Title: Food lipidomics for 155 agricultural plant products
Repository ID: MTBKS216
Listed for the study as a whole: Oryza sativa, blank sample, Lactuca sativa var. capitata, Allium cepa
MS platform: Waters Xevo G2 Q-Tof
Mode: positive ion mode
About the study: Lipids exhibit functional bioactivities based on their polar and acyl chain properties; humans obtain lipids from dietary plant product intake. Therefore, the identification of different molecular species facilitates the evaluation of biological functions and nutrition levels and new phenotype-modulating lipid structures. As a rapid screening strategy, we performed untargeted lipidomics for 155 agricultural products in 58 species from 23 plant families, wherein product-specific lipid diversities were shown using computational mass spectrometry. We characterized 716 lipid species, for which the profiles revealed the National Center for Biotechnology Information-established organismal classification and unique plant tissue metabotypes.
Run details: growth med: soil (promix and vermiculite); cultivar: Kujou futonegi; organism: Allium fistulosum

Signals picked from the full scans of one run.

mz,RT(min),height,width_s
134.118,0.24,7.1e2,2
195.066,0.25,1.3e3,5
239.149,0.25,5.1e2,3
185.084,0.25,4.5e2,4
365.059,0.25,4.2e2,2
143.056,0.25,2.7e2,4
163.060,0.26,9.5e2,4
233.077,0.26,7.4e2,3
151.077,0.26,6.7e2,8
203.116,0.26,6.6e2,4
466.982,0.26,5.5e2,3
528.971,0.26,5.5e2,4
165.052,0.26,4.7e2,5
352.979,0.27,1.6e3,3
368.971,0.27,1.4e3,4
177.056,0.27,1.3e3,5
195.124,0.27,9.4e2,4
104.108,0.27,8.6e2,2
515.052,0.27,8.6e2,5
198.921,0.27,6.9e2,2
444.986,0.27,6.4e2,5
333.004,0.27,5.6e2,7
188.956,0.27,4.7e2,7
239.144,0.27,4.5e2,5
233.008,0.28,1.6e3,5
209.156,0.28,1.5e3,5
379.014,0.28,1.4e3,5
198.099,0.28,1.1e3,4
380.953,0.28,1.0e3,4
287.000,0.28,8.9e2,8
392.986,0.28,7.9e2,3
719.018,0.28,7.8e2,3
475.022,0.28,7.3e2,7
130.160,0.28,5.9e2,4
371.149,0.28,5.8e2,4
511.003,0.28,4.9e2,6
151.101,0.28,3.9e2,3
482.997,0.28,3.6e2,5
339.059,0.29,1.4e3,7
449.008,0.29,1.2e3,5
387.024,0.29,1.1e3,6
331.015,0.29,1.1e3,5
407.028,0.29,8.7e2,6
713.017,0.29,8.1e2,5
213.013,0.29,6.5e2,5
453.002,0.29,6.4e2,5
155.107,0.29,6.2e2,3
212.989,0.29,5.7e2,3
317.009,0.29,5.5e2,7
469.007,0.29,5.4e2,5
463.022,0.29,5.2e2,4
526.987,0.29,4.2e2,7
122.998,0.29,3.3e2,4
442.988,0.29,3.3e2,8
150.057,0.29,3.2e2,4
525.017,0.31,1.4e3,5
219.051,0.31,1.3e3,7
197.046,0.31,1.2e3,7
338.968,0.31,1.2e3,5
249.004,0.31,1.2e3,5
521.043,0.31,1.2e3,6
523.033,0.31,1.0e3,5
215.057,0.31,1.0e3,8
321.010,0.31,9.6e2,5
531.020,0.31,9.3e2,7
241.002,0.31,8.5e2,4
172.134,0.31,7.7e2,6
127.021,0.31,6.6e2,6
509.022,0.31,6.3e2,6
437.033,0.31,5.2e2,7
286.995,0.31,5.0e2,7
201.002,0.31,4.4e2,5
181.036,0.31,3.9e2,9
141.071,0.31,3.0e2,5
460.993,0.31,2.8e2,5
343.033,0.33,1.4e3,7
533.012,0.33,1.4e3,6
145.033,0.33,1.2e3,6
520.048,0.33,1.2e3,6
681.061,0.33,1.1e3,8
431.037,0.33,1.0e3,6
177.043,0.33,9.3e2,4
477.024,0.33,8.4e2,8
447.027,0.33,7.3e2,9
255.087,0.33,6.7e2,7
197.116,0.33,6.4e2,7
491.020,0.33,5.3e2,8
713.059,0.33,5.2e2,6
173.119,0.33,4.8e2,6
182.190,0.33,4.7e2,8
508.994,0.33,4.3e2,6
479.015,0.33,3.9e2,7
374.054,0.33,3.7e2,6
679.041,0.35,1.4e3,6
206.997,0.35,1.3e3,7
536.024,0.35,1.3e3,6
551.013,0.35,1.2e3,9
137.010,0.35,1.1e3,4
389.002,0.35,7.3e2,7
531.031,0.35,6.3e2,8
